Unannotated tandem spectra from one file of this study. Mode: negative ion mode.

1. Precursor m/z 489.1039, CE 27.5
57.0333:5 59.0125:19 71.0126:18 72.9919:3 73.0278:2 75.0074:5 83.0124:2 85.0282:24 87.0074:5 87.0440:5 89.0232:6 95.0127:7 99.0075:9 101.0232:5 103.0026:4 113.0233:45 114.0263:2 115.0022:2 117.0183:3 118.9796:1 119.0340:1 129.0181:2 175.0241:9 239.1654:2 253.0506:1 255.0297:23 256.0329:2 269.0456:4 270.0523:1 297.0400:4 298.0483:40 299.0521:4 309.2077:1 313.0718:100 314.0749:11 327.2178:11

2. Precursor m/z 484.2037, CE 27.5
57.0332:1 59.0124:4 61.9870:100 71.0126:2 72.9919:1 75.0074:2 85.0282:15 87.0074:1 93.0335:1 101.0595:8 109.0283:7 113.0233:2 121.0285:1 123.0443:2 129.0183:1 133.0289:2 135.0440:1 147.0289:1 161.0233:1 191.0190:5 229.0499:1 241.0506:2 243.0662:2 249.0614:1 351.1288:8 375.0856:3

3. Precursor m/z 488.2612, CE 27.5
59.0124:3 61.9870:100 71.0126:2 78.9578:2 101.0236:1 113.0230:1 152.9954:2 253.0926:5 253.2170:44

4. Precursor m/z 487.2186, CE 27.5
59.0125:100 60.0159:1 71.0125:9 73.0282:9 83.0125:4 85.0283:2 89.0231:4 101.0232:12 113.0232:3 119.0339:2 125.0237:1 143.0341:1 149.0448:1 151.0032:1 153.0183:10 161.0445:4 165.0912:5 167.0341:2 187.1124:2 205.1235:2 223.1339:1 357.0861:1 367.1763:1 385.1866:3 427.1965:4

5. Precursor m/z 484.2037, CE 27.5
57.0332:1 59.0124:4 61.9870:100 71.0126:2 72.9919:1 75.0074:2 85.0282:15 87.0074:1 93.0335:1 101.0595:8 109.0283:7 113.0233:2 121.0285:1 123.0443:2 129.0183:1 133.0289:2 135.0440:1 147.0289:1 161.0233:1 191.0190:5 229.0499:1 241.0506:2 243.0662:2 249.0614:1 351.1288:8 375.0856:3

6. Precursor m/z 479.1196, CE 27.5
59.0125:9 71.0126:12 85.0283:5 88.0393:4 101.0232:4 108.0205:29 109.0285:12 113.0230:3 115.0029:7 123.0080:6 123.0440:24 125.0235:8 132.0296:3 135.0441:6 151.0026:10 152.0105:58 153.0184:24 166.0267:8 167.0341:100 168.0376:5 177.0188:3 179.0341:3 181.0498:6 186.1239:7 271.0240:4 285.0401:3 297.0614:37 299.0200:3 311.0772:32 315.1828:4 316.0223:4 317.0292:7 333.1936:5 363.2033:7 364.1872:9 479.1174:34

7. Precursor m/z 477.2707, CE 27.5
55.0175:2 59.0125:100 61.9869:2 71.0126:27 73.0282:7 83.0126:2 85.0283:10 87.0073:2 89.0231:9 93.0333:3 96.9589:2 99.0075:4 101.0232:18 113.0234:11 118.9798:5 119.0338:3 121.0284:2 125.0234:2 135.9827:2 137.0228:2 143.0337:2 151.0030:3 159.0289:2 161.0447:23 167.0339:2 271.0612:2 272.0637:2 273.0659:3 285.0395:3 301.0351:6 302.0357:2 314.0415:2 315.0497:2 357.0612:4 417.2492:39 418.2531:6

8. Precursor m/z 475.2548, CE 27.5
57.0333:1 58.0047:1 59.0125:100 69.0333:1 71.0125:34 72.9919:2 73.0282:34 75.0073:2 83.0126:9 85.0282:13 87.0074:2 89.0232:10 95.0126:4 99.0075:3 101.0232:31 113.0233:28 119.0337:4 125.0234:2 131.0338:3 143.0341:3 149.0445:2 155.0342:1 161.0447:8 175.0238:2 179.0561:1 256.0363:1 284.0325:23 285.0360:3 299.0558:25 300.0594:3 415.2331:5

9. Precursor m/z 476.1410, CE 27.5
59.0124:7 61.9870:100 71.0124:3 74.9898:2 78.9576:1 79.0177:5 85.0282:2 93.0334:6 106.0650:3 109.0281:3 113.0230:2 118.9797:21 121.0282:4 124.0152:3 135.0441:24 137.0232:12 138.0311:2 149.0233:2 150.0549:2 151.0026:1 152.9949:2 161.0243:1 165.0182:6 179.0341:17 192.0785:5 193.0136:2 207.1021:30 208.1057:1 297.0423:1 301.0344:2 315.0504:14 315.0873:17 315.1612:3 352.0166:2 413.1451:22 414.1489:2

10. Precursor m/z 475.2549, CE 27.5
55.0176:1 57.0333:1 58.0047:1 59.0125:100 60.0160:1 69.0333:2 71.0125:37 72.9918:2 73.0282:34 83.0126:11 85.0282:8 87.0076:2 89.0231:9 95.0128:2 97.0285:1 99.0079:1 101.0232:33 113.0232:19 119.0340:4 119.0490:3 121.0285:1 125.0235:3 131.0340:4 135.0442:1 143.0340:3 145.0288:1 149.0447:3 151.0031:1 161.0236:2 161.0446:6 165.0193:1 193.0139:2 221.0670:1 253.1462:2 313.0721:7 343.0807:2

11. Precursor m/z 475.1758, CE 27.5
59.0124:4 93.0333:4 117.0335:33 118.0371:2 119.0491:78 120.0527:4 121.0284:11 123.0440:2 131.0492:2 132.0209:1 133.0287:2 134.0365:5 135.0441:3 136.0157:3 137.0235:2 145.0285:85 146.0318:4 147.0440:2 149.0598:3 151.0389:2 159.0441:1 160.0156:2 163.0392:81 164.0425:4 175.0391:2 177.0546:3 179.0343:2 193.0496:3 235.0964:1 265.0867:1 266.0937:2 281.1191:2 292.0750:1 427.1570:2 457.1643:2 475.1760:100

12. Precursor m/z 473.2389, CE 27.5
59.0125:100 60.0159:1 61.9871:1 69.0332:1 71.0126:2 75.0075:1 78.9577:1 85.0281:1 99.0077:1 101.0230:2 113.0233:1 121.0285:8 125.0232:1 137.0229:1 149.0236:1 161.0447:1 173.0457:1 313.0708:2 401.0857:3 413.2177:1 429.2240:1 443.1338:1 455.1358:1

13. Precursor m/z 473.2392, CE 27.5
59.0125:100 60.0159:1

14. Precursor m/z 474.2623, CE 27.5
78.9577:100 96.9684:7 152.9949:16 171.0056:18 277.2179:2 400.2241:2 474.2624:49

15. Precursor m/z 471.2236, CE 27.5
57.0332:5 59.0125:100 60.0160:1 71.0126:2 101.0235:1 137.0964:1 192.1150:2 203.0563:1 207.1384:26 208.1415:2

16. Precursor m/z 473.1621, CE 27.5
59.0123:2 70.0285:7 71.0125:4 71.0238:2 72.0077:4 85.0282:1 87.0075:2 89.0232:2 95.0239:6 96.0079:1 96.9593:1 101.0231:2 111.0189:3 113.0345:33 114.0185:28 115.0023:2 131.0451:100 132.0291:2 132.0490:2 133.0131:3 341.1090:3

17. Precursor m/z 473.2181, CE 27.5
59.0125:100 60.0159:1 134.0463:2

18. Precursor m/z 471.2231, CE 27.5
59.0125:100 60.0159:1 71.0125:2 73.0283:1 101.0234:2 113.0235:1

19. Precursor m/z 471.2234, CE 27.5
59.0125:100 60.0159:1 71.0125:3 73.0282:3 83.0125:1 85.0281:1 89.0230:1 101.0232:3 113.0233:1 249.1498:1

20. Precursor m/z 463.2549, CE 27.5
57.0331:2 59.0125:25 69.0331:1 71.0125:15 71.0488:3 72.9917:2 73.0281:2 79.0174:2 83.0124:2 85.0282:4 87.0073:2 89.0232:11 99.0803:2 101.0231:9 113.0233:5 119.0338:3 125.0230:2 125.0960:2 129.0911:9 135.0442:11 137.0237:1 151.0022:2 165.0186:2 177.0182:2 179.0340:1 207.0291:6 255.0289:2 271.0234:3 287.0453:2 300.0284:4 301.0352:4 301.2020:31 302.2058:2 343.0814:10 373.0923:2 463.2549:100

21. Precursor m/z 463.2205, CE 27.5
59.0125:11 71.0125:5 83.0129:2 83.0489:5 85.0283:4 89.0232:3 101.0234:4 107.0127:2 113.0233:3 119.0490:3 125.0234:4 135.0442:12 149.0233:2 151.0027:4 163.0393:3 163.1119:4 165.0185:4 165.1278:2 179.0341:4 207.0293:6 209.1177:100 210.1211:7 227.1284:18 228.1317:2 243.0293:3 253.0926:16 255.0296:5 271.0249:12 285.0405:4 286.0445:3 287.0462:6 300.0274:18 301.0353:14 301.0703:2 343.0819:13 373.0922:2

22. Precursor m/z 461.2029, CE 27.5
59.0125:100 60.0158:1 61.9871:2 71.0125:4 73.0283:2 78.9578:1 83.0127:2 85.0282:3 89.0234:1 91.0388:1 101.0231:2 113.0232:2 119.0492:1 133.0281:3 151.0031:2 153.1276:11 163.0390:1 171.1018:3 175.0394:1 179.1070:4 197.1177:22 198.1212:1 199.0393:1 285.0403:40 286.0450:4 299.0565:1 309.2086:1 327.2176:9

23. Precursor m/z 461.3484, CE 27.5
59.0125:100 60.0159:1 70.0146:1 91.0390:1 285.0404:5 327.2917:2

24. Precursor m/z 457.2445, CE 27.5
57.0331:1 59.0125:100 60.0159:1 69.0333:1 71.0125:27 72.9918:1 73.0282:25 83.0125:7 85.0282:6 87.0078:1 89.0231:9 99.0077:1 101.0232:28 113.0233:12 119.0340:4 125.0237:1 131.0342:2 133.0286:1 143.0343:3 149.0450:2 155.0341:1 161.0237:1 161.0445:6 397.2271:1 415.2361:2

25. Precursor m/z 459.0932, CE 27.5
59.0125:15 71.0125:1 75.0074:1 113.0235:1 121.0284:100 122.0317:4 152.9939:1 160.0158:1 180.0573:1 181.0655:6 209.0444:1 209.1184:2 225.0552:8 255.0303:2 283.0234:1 313.0717:19 314.0752:2 357.0614:4 401.0874:63 402.0909:7 441.1179:1

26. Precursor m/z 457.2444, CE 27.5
59.0125:100 60.0159:1 71.0125:19 73.0282:15 83.0126:4 85.0282:5 89.0232:9 95.0126:2 101.0232:15 113.0233:15 119.0338:3 131.0339:1 143.0342:1 149.0447:1 161.0446:4

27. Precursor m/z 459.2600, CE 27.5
59.0125:100 60.0159:1 71.0125:7 73.0282:2 85.0282:4 89.0231:1 99.0075:1 101.0231:3 113.0232:7 161.0445:3 399.2387:6 417.2497:3

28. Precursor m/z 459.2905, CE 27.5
79.0489:1 107.0490:34 163.1119:100 164.1154:6 283.1704:24 284.1734:4 295.1698:13 296.1746:3 459.2901:85

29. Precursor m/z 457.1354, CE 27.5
59.0125:61 68.9969:19 71.0125:22 73.0281:5 83.0125:3 85.0284:4 89.0232:23 99.0076:4 101.0233:7 113.0234:5 125.0233:12 130.0863:3 131.0339:3 137.0234:13 148.0522:11 149.0444:3 152.0471:3 163.0027:3 163.0756:5 165.0184:23 179.0345:4 180.0421:5 191.0705:6 208.0734:14 219.0645:4 223.0970:46 224.1000:4 233.0663:8 236.0689:3 249.0766:7 251.0922:100 252.0955:9 293.0861:5 385.1494:3 413.1459:12 413.2362:3

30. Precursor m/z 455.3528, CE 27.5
98.2058:1 376.7385:1 455.3529:100

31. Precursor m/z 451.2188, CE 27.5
57.0332:2 59.0125:14 61.9870:2 71.0126:14 72.9917:4 75.0075:17 85.0282:19 87.0075:6 89.0231:4 95.0125:5 99.0076:9 103.0023:2 109.0284:4 111.0077:2 113.0233:20 115.0026:2 117.0181:3 129.0183:2 133.0285:2 135.0448:3 137.0237:2 145.0284:2 151.0027:2 151.0388:2 161.0240:4 175.0238:3 177.0181:2 189.0188:3 190.0257:2 201.1491:100 202.1524:9 217.0133:3 249.0612:16 341.0662:8 433.2071:3 451.2183:92

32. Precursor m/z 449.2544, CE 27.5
59.0123:1 78.9577:52 96.9683:6 133.0285:12 134.0365:4 135.0441:20 137.0232:2 150.9790:2 152.9948:100 153.9983:2 161.0234:63 162.0269:4 171.0054:5 179.0341:8 287.2226:7 431.2452:2 449.2555:42

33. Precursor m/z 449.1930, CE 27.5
59.0125:10 71.0125:6 85.0282:7 87.0075:3 89.0233:3 93.0333:10 96.0079:1 96.0806:2 97.0158:5 98.0599:2 101.0235:2 109.0524:2 110.0597:2 111.0441:2 113.0233:4 118.0650:2 124.0757:31 126.0550:2 134.0365:2 134.0600:4 135.0443:5 138.0553:2 160.0159:2 162.0552:8 163.0632:3 173.0447:6 178.0503:8 191.0556:25 200.1436:2 243.1499:6 287.1401:100 288.1432:11 301.1554:3 329.1506:15 330.1543:2 449.1865:2

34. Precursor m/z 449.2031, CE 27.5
57.0331:4 59.0125:31 61.9868:4 71.0125:14 73.0281:3 85.0281:10 87.0076:4 89.0232:9 93.0332:12 97.0644:3 101.0232:11 108.0205:10 109.0283:7 111.0436:2 113.0232:7 119.0340:3 123.0440:4 125.0232:3 135.0441:5 151.0024:5 151.1119:16 152.0106:19 153.0188:5 161.0447:4 167.0346:5 169.1225:100 170.1263:5 173.0442:5 191.0551:4 213.1128:22 215.0342:3 253.0936:8 285.0394:3 369.0977:3 389.2179:3 449.2023:83

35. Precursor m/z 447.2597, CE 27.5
55.0176:5 59.0125:39 69.0333:95 71.0125:19 72.9918:4 85.0283:6 87.0075:3 89.0231:12 95.0125:3 97.0283:23 99.0076:24 99.0804:5 101.0231:10 113.0231:6 119.0341:4 119.0489:3 133.0284:8 139.1117:4 141.0185:8 163.0391:4 185.0085:45 203.0193:8 211.1335:11 239.2011:3 261.1125:4 284.0326:7 285.0406:9 285.2073:34 286.2107:3 297.0408:6 298.0477:4 299.0554:9 327.0509:52 328.0546:7 357.0612:14 447.2599:100

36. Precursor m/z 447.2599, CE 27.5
57.0333:1 58.0047:1 59.0125:29 71.0125:15 71.0490:1 72.9919:1 73.0282:2 83.0126:1 85.0283:4 87.0075:1 89.0232:12 95.0126:1 101.0232:9 113.0232:4 119.0340:4 133.0282:1 175.0390:1 181.1588:2 211.1328:1 221.1906:1 239.2011:2 243.0655:1 267.1968:2 284.0322:1 285.0394:1 285.2071:33 286.2103:3 297.0393:2 298.0483:1 299.0563:2 327.0510:10 327.2183:1 328.0540:1 357.0613:3 405.2489:1 447.2597:100

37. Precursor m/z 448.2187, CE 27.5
59.0126:15 61.9870:100 71.0126:2 78.9577:4 96.9588:3 101.0235:2 119.0498:2 133.0286:5 135.0438:4 145.0285:3 152.9951:2 161.0234:3 285.0384:2 286.0417:2 286.2134:2 328.0546:10 369.0966:4

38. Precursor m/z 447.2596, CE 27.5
55.0174:1 58.0046:1 59.0125:27 71.0125:16 72.9917:2 73.0281:2 78.9578:1 83.0124:2 85.0283:4 87.0076:1 89.0231:12 95.0125:1 97.0646:1 101.0232:9 113.0233:5 119.0338:5 133.0285:3 141.1275:4 143.0335:1 152.9947:1 161.0234:1 211.1329:3 221.1906:1 267.1963:2 284.0324:2 285.0398:2 285.2069:33 286.2102:4 297.0404:2 298.0482:1 299.0558:3 327.0508:16 327.2189:1 328.0534:2 357.0618:4 447.2596:100

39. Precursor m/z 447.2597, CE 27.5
57.0331:1 58.0046:1 59.0125:31 71.0125:17 72.9919:3 73.0283:1 78.9578:3 83.0126:2 83.0489:6 85.0282:5 87.0076:2 89.0232:10 101.0232:10 111.0439:4 113.0231:5 119.0338:4 121.0281:1 133.0282:2 152.9950:4 155.1432:5 161.0237:1 211.1334:3 221.1909:4 267.1965:1 284.0332:2 285.0400:2 285.2071:24 286.2101:2 297.0409:2 298.0476:2 299.0555:3 303.2166:2 327.0509:14 328.0547:3 357.0626:4 447.2599:100

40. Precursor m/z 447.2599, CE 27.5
55.0175:1 58.0046:1 59.0125:28 69.0332:1 71.0126:13 72.9917:2 73.0282:2 83.0127:1 85.0283:3 87.0076:1 89.0232:11 95.0126:1 101.0232:9 111.0801:1 113.0234:5 119.0337:3 127.1115:1 133.0286:2 141.1275:1 152.9947:1 205.1952:2 211.1334:1 221.1907:4 267.1961:2 284.0325:1 285.0403:1 285.2071:31 286.2105:4 297.0401:1 299.0558:2 327.0509:10 327.2171:1 328.0536:1 339.0514:1 357.0620:3 447.2598:100

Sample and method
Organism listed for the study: Cyperus rotundus
Acquired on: Q Exactive
Project: Reference metabolome of Cyperus rotundus, several tissues, redundant spectra removed
